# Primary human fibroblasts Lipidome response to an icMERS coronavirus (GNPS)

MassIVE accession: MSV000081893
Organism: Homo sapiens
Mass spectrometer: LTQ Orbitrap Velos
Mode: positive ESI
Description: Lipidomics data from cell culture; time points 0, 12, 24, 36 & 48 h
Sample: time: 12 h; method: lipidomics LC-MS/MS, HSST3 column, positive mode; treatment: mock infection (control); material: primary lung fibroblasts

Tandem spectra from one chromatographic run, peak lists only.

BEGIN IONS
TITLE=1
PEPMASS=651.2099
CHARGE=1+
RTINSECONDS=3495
239.2923 50
255.1408 80
339.3572 62
341.4206 211
352.3856 50
364.4439 57
368.3716 48
492.5833 47
510.5535 51
533.6271 84
535.0540 58
538.4297 96
539.5262 87
549.5733 76
554.6586 46
557.4901 51
563.3344 133
575.8069 65
583.7263 88
590.7612 120
591.5765 137
593.9186 195
594.8729 311
595.5809 389
598.6957 49
604.9169 88
606.8715 64
614.7909 143
615.7498 97
617.0084 78
618.7073 74
619.7374 73
624.0321 82
632.6787 992
633.6406 999
634.7465 211
END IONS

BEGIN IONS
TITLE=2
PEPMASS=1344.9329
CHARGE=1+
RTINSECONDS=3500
276.9306 204
304.2490 353
314.1541 999
317.2993 217
395.3585 371
428.0669 142
440.9045 219
505.6166 305
526.9717 173
533.7646 349
671.5894 533
686.8362 740
704.5379 393
722.0135 288
844.1523 658
883.5383 294
905.2593 571
992.4967 309
994.9996 264
1042.1814 313
1071.1510 945
1092.1202 358
1125.8326 355
1128.5883 496
1161.5317 464
1175.1465 417
1216.1793 730
1242.7692 284
1267.0854 924
1286.8926 418
1293.8778 408
1308.4374 998
1342.5553 332
END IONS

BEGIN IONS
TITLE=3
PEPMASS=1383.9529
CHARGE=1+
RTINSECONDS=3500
327.7707 192
378.1998 526
429.7179 230
493.4032 230
521.0042 222
619.6636 240
626.4889 181
628.2280 245
655.0737 275
665.3323 253
705.6942 214
784.3300 205
805.5175 180
815.1901 129
820.5927 345
835.4767 145
866.6027 435
900.3524 164
918.7766 244
972.8535 261
1021.0146 219
1036.0111 186
1090.1151 447
1120.3130 788
1126.3557 169
1138.2744 194
1142.7101 527
1166.8302 136
1182.9106 999
1235.9510 287
1238.1133 855
1243.2679 282
1344.9739 408
1354.3610 344
1366.6753 638
1367.6105 744
END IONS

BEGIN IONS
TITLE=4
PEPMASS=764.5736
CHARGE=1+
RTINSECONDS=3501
102.1279 999
184.0733 462
185.0770 111
186.0776 47
END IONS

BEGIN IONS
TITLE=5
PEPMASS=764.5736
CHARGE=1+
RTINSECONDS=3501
184.0715 999
185.1360 296
186.1371 94
378.3312 622
378.9435 62
387.3760 248
404.4325 41
578.8883 48
579.6593 389
584.7978 66
623.6494 117
663.5405 289
746.7485 203
END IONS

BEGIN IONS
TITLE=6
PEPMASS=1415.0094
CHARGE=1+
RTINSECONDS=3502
327.2716 355
354.3474 225
375.7622 260
380.1734 421
463.2933 406
658.1989 271
679.7172 275
689.3000 238
770.7209 257
839.4670 230
874.4149 315
885.2793 264
904.4884 388
931.9023 397
944.6538 541
974.2904 314
1017.3503 287
1064.6622 242
1089.8383 223
1092.0305 245
1174.7200 262
1194.8309 311
1214.3313 288
1224.9865 231
1252.8290 765
1269.2789 245
1286.6635 475
1294.2061 218
1311.6653 242
1321.0875 321
1339.0018 400
1340.4132 238
1375.9065 999
1383.4039 542
1392.6063 903
1397.3322 236
END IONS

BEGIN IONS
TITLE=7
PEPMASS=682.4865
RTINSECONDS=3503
251.2596 43
372.0243 45
426.5086 96
441.5262 46
463.7099 43
469.3822 56
520.4576 50
562.6718 51
626.7114 108
646.7855 48
647.7842 90
664.9777 215
665.6531 999
END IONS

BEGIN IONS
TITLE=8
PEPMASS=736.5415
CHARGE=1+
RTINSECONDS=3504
184.0732 999
185.0769 256
186.0778 93
294.3153 333
295.3188 396
296.3218 93
495.2647 134
551.3257 203
607.3916 118
END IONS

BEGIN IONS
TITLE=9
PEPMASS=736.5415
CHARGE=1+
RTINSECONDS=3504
184.0231 174
185.0039 70
294.3069 101
295.3231 142
607.5021 68
663.5228 999
718.8788 56
END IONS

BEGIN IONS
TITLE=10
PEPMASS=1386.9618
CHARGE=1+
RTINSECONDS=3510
417.2895 81
440.3588 259
480.7148 88
489.1924 77
489.9106 83
525.2754 163
645.7723 86
656.2319 103
685.5743 139
734.5391 207
747.4067 97
770.9634 177
785.8898 101
800.9254 79
822.7932 93
854.1782 180
929.1067 91
953.7924 120
962.6826 97
977.2020 135
979.6067 180
997.9927 235
999.6102 170
1022.0553 999
1030.1740 380
1032.8629 109
1183.9766 463
1185.2764 549
1206.1980 120
1236.9534 75
1314.4915 121
1317.2081 202
1341.9729 153
1351.1240 178
1369.4733 167
1379.3894 75
END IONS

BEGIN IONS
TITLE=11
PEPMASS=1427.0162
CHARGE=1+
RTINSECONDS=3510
336.1677 187
725.5990 268
745.9208 167
760.7848 286
797.1139 220
806.8286 165
829.2675 178
848.0237 146
926.0312 164
1048.9788 146
1054.2919 144
1068.3275 667
1069.7141 268
1086.6284 415
1088.5435 236
1113.0245 195
1114.7191 206
1119.5529 198
1138.8828 152
1158.2527 145
1276.1770 314
1279.1783 197
1290.0677 143
1296.0564 999
1304.8743 393
1305.6807 179
1316.8076 156
1329.1554 165
1332.4703 214
1336.1515 201
1364.1644 233
1372.4331 179
1380.5129 334
1409.4137 679
1414.5369 654
1421.0468 179
END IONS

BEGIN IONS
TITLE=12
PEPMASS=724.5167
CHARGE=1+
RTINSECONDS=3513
184.1088 56
311.2578 180
361.3529 97
364.2478 322
386.3750 47
599.7307 75
609.5421 93
663.7134 93
664.5691 286
665.5370 999
666.6307 46
681.5875 690
706.6097 128
END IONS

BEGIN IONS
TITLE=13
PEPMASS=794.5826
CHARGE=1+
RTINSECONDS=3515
184.0608 752
526.4020 127
653.7096 999
663.5845 52
735.7700 87
END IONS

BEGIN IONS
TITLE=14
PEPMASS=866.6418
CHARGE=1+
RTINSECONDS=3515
184.0996 999
185.0664 254
186.0937 52
204.0869 352
262.1956 105
487.4537 40
504.8643 64
505.6707 52
506.5239 139
522.4535 59
601.8304 41
611.6868 214
615.7867 55
681.7626 912
704.7511 50
779.7190 89
784.7767 73
795.1741 43
806.2372 103
806.9854 136
807.8230 81
817.7521 99
820.8041 48
830.8322 99
848.7744 306
END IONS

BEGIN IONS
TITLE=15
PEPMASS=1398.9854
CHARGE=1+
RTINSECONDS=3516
439.3633 636
453.9771 513
528.8215 213
529.7554 187
533.1630 216
612.2859 502
625.1468 224
686.2007 251
760.7803 504
794.9824 535
814.7841 583
834.9451 580
842.2137 184
856.1119 289
882.6465 325
938.2906 490
962.1042 225
1009.5854 660
1048.7450 277
1071.1354 373
1097.1998 191
1111.7949 239
1133.1669 187
1168.3993 200
1203.4647 208
1214.0671 253
1222.2715 363
1229.8516 286
1244.3112 171
1284.2642 999
1339.0696 286
1342.9323 465
1349.5671 184
1359.7147 272
1367.1730 603
1380.5970 441
END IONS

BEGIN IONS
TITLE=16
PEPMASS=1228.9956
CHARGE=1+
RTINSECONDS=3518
235.8389 715
305.0956 572
498.5285 454
542.6139 181
553.2546 363
554.8903 192
597.6215 188
602.3214 786
604.7929 352
618.5712 399
625.4299 364
745.7339 277
752.9657 182
763.3844 241
774.8969 604
777.0769 222
815.6367 884
863.6727 211
881.8284 461
889.2042 248
950.1198 229
951.5483 225
1040.5516 239
1097.7588 186
1115.0133 499
1116.5157 243
1123.3406 187
1125.5162 213
1133.1378 999
1169.0426 198
1179.9176 316
1183.9437 226
1184.9176 525
1199.1456 197
1211.8506 300
1224.0681 218
END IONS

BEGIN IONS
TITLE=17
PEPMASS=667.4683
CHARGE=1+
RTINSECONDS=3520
311.2353 41
327.0758 51
441.2109 116
442.2120 118
443.2165 48
495.2418 42
496.2714 83
497.2717 476
498.2749 999
499.2775 797
553.3336 148
554.3375 529
555.3403 697
610.3951 48
611.4024 212
667.4584 52
END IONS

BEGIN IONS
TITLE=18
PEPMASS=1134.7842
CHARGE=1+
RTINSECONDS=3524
282.2004 257
308.3376 169
309.3826 618
362.4022 227
383.3774 131
430.2590 202
438.4554 127
498.3625 999
515.8468 218
522.2645 237
529.6151 182
532.4056 432
555.7623 131
579.7878 278
606.4631 246
624.4806 208
630.8640 574
632.7429 125
648.8647 300
776.7618 452
810.6309 248
823.0261 185
825.2694 202
832.7600 346
840.7733 295
850.5291 198
873.8857 142
893.1678 136
917.1053 151
962.8706 338
973.0774 373
988.8099 471
1022.3190 524
1103.2473 336
1116.0487 420
1117.3168 988
END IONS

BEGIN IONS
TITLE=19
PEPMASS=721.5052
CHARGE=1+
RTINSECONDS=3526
184.1283 999
482.4461 44
538.6134 41
579.7236 174
580.7284 546
663.5040 53
END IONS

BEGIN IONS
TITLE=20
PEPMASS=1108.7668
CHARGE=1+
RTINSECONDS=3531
290.1830 68
309.8097 233
335.1670 117
359.4202 93
486.5847 87
498.5697 278
500.4145 152
510.4052 205
547.7148 81
555.1111 117
570.7274 135
588.0958 70
606.7961 140
628.3836 71
730.7244 126
757.9534 248
766.8032 130
770.9240 176
783.6915 75
823.3658 110
826.9794 227
834.2279 96
868.9041 298
936.5253 119
964.0894 74
972.6040 115
1014.5056 73
1038.3420 94
1046.9565 539
1049.9343 417
1052.8737 108
1053.9835 116
1065.8448 153
1069.9171 92
1082.2832 112
1091.0615 999
END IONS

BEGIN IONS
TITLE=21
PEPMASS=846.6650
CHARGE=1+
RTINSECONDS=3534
184.0671 550
283.2887 77
507.5739 94
508.4015 59
552.5054 86
589.7661 56
590.7466 155
591.7260 97
592.7312 43
659.7604 66
661.6381 445
663.6413 95
684.8428 79
685.6602 53
687.8339 64
705.6572 999
728.8510 63
734.7883 43
786.8439 85
787.7495 548
788.7155 593
792.5006 68
811.0968 82
811.8016 45
827.7971 42
828.8361 294
829.7633 81
END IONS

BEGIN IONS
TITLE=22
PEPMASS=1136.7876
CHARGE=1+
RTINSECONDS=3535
283.2931 156
352.9491 125
388.7040 119
464.5444 234
495.7302 97
498.5107 781
513.4064 104
532.3627 201
540.2684 117
542.2666 156
623.1341 266
631.9713 199
645.6912 120
650.1011 110
651.6639 99
657.6542 117
748.2363 115
858.7101 146
882.8723 293
906.5688 157
959.1117 122
988.7679 129
1030.6224 118
1047.6930 146
1049.3038 99
1062.2032 566
1066.2245 172
1068.8867 92
1072.7355 96
1077.2092 408
1079.1801 116
1089.2452 265
1090.2191 140
1108.7190 196
1118.9739 999
1119.9597 127
END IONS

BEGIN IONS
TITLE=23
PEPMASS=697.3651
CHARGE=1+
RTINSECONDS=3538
305.3574 187
323.3544 999
340.0390 253
679.0665 66
680.3959 767
END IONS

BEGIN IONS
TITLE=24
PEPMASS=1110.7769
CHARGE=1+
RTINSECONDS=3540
309.2578 195
338.9644 123
352.3100 200
411.7239 145
469.7878 143
472.1505 405
480.4966 197
498.5370 999
528.3999 146
532.5568 285
590.6375 168
685.6138 170
706.5500 208
713.8987 196
721.2527 145
722.8306 258
725.6503 169
730.6571 115
781.0902 304
826.0787 172
861.4331 207
879.8054 178
880.9139 336
896.4729 135
963.4607 189
1035.1217 259
1051.1620 117
1053.5731 366
1068.3053 433
1077.3170 197
1078.9895 612
1092.6904 473
1093.3661 636
1094.0723 310
1099.2115 177
1100.3898 184
END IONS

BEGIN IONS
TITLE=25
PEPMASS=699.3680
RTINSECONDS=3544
306.3313 60
323.3893 434
324.3625 237
325.3856 289
340.1155 102
341.0136 77
342.0224 176
682.3015 999
END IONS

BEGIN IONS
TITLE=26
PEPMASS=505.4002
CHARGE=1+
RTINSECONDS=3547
137.1392 57
165.1541 44
179.1593 45
193.2225 48
235.2250 48
239.2449 42
267.2919 69
281.1973 91
323.3665 52
337.4127 47
393.4481 72
446.3992 45
447.4901 66
449.5303 42
469.5439 72
473.5536 42
487.5302 999
488.3558 73
497.0571 56
END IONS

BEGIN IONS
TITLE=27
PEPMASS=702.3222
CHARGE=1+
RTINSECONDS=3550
95.0854 41
266.2840 73
311.2577 102
313.2735 143
339.2892 999
364.2607 136
702.3234 118
END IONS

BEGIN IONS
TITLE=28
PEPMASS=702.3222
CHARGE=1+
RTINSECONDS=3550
339.2938 258
364.2921 999
390.3060 150
392.3187 113
683.8025 60
684.6711 244
702.3214 784
END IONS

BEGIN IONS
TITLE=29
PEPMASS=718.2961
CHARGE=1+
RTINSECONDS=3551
184.0426 427
339.3613 181
340.3292 195
341.3259 45
378.3279 823
379.3416 812
380.3187 130
392.3732 79
393.3914 110
577.6204 999
699.7035 329
700.6788 132
END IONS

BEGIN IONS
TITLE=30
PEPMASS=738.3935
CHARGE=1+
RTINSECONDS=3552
311.3211 66
361.3899 220
378.2982 601
400.4085 58
459.3459 42
482.5352 144
558.7960 104
576.7411 75
597.6967 80
614.4424 85
615.6740 55
640.6019 54
663.5812 303
665.6578 64
678.2561 47
695.5997 999
703.8005 54
719.8401 102
720.7175 368
721.6820 62
END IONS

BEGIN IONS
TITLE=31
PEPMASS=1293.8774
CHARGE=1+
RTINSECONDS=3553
327.2714 242
349.4129 189
457.4704 278
604.7267 516
646.7170 165
667.6585 117
736.3864 126
769.9420 240
784.7229 208
788.9386 384
808.8262 100
810.8322 169
811.7787 351
827.8113 131
839.9379 119
861.4399 174
869.6835 118
883.1611 130
925.5542 298
929.0757 436
975.4409 231
986.0487 106
986.9153 182
1003.0598 145
1037.8678 162
1068.3823 211
1091.0352 999
1149.8260 247
1182.0615 305
1198.4302 467
1234.1718 232
1246.2792 251
1247.9364 204
1250.4504 162
1251.4730 99
1275.9165 185
END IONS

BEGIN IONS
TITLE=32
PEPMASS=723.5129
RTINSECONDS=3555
106.9552 41
112.0262 42
146.9817 245
184.0730 999
185.0766 258
186.0774 223
258.8919 43
478.4215 40
495.2473 53
551.3251 88
552.3290 96
577.5200 83
599.5035 98
608.3883 122
611.4302 61
664.4442 48
667.4847 105
674.5369 41
696.9854 45
END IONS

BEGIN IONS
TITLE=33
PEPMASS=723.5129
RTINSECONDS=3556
184.0289 392
185.1408 142
186.0373 65
599.6549 298
608.5844 57
663.5563 480
664.6021 999
665.5957 97
667.6412 227
705.0493 184
705.7059 238
706.6238 236
END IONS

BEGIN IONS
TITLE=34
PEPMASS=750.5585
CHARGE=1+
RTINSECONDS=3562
184.0161 248
185.0117 56
359.2931 89
361.4135 104
364.2891 552
387.3456 184
390.3338 449
392.3361 239
565.6534 44
606.8987 113
607.7415 471
608.6995 278
609.6611 999
610.2698 61
625.8521 45
626.7429 130
649.8668 46
663.5573 193
707.5739 119
731.9269 56
732.6500 395
END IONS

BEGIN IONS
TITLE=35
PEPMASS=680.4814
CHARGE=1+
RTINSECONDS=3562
311.3427 999
537.4673 170
622.7250 61
624.6276 127
645.8102 137
662.1797 145
662.9336 467
663.6710 412
END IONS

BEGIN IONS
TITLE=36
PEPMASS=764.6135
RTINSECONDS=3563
184.0731 999
185.0767 254
186.0773 107
262.2525 286
END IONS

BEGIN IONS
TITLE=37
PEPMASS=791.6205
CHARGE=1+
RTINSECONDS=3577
184.0732 999
185.0768 325
186.0774 223
END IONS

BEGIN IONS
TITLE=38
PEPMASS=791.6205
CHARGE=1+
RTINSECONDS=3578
184.0727 414
185.1139 179
186.1213 147
605.6619 129
606.6848 999
611.7427 70
629.8306 42
END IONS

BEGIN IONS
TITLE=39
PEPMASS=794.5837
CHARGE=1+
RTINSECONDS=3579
184.0404 329
614.7891 48
652.8052 44
653.6845 999
735.6737 316
751.6342 225
END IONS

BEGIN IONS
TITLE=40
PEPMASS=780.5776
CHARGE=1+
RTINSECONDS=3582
364.3128 291
387.4184 44
388.3446 74
389.3654 61
390.3402 164
391.4356 59
392.3680 211
393.3447 227
394.3389 109
417.3940 158
639.6888 999
721.6472 82
762.7200 197
END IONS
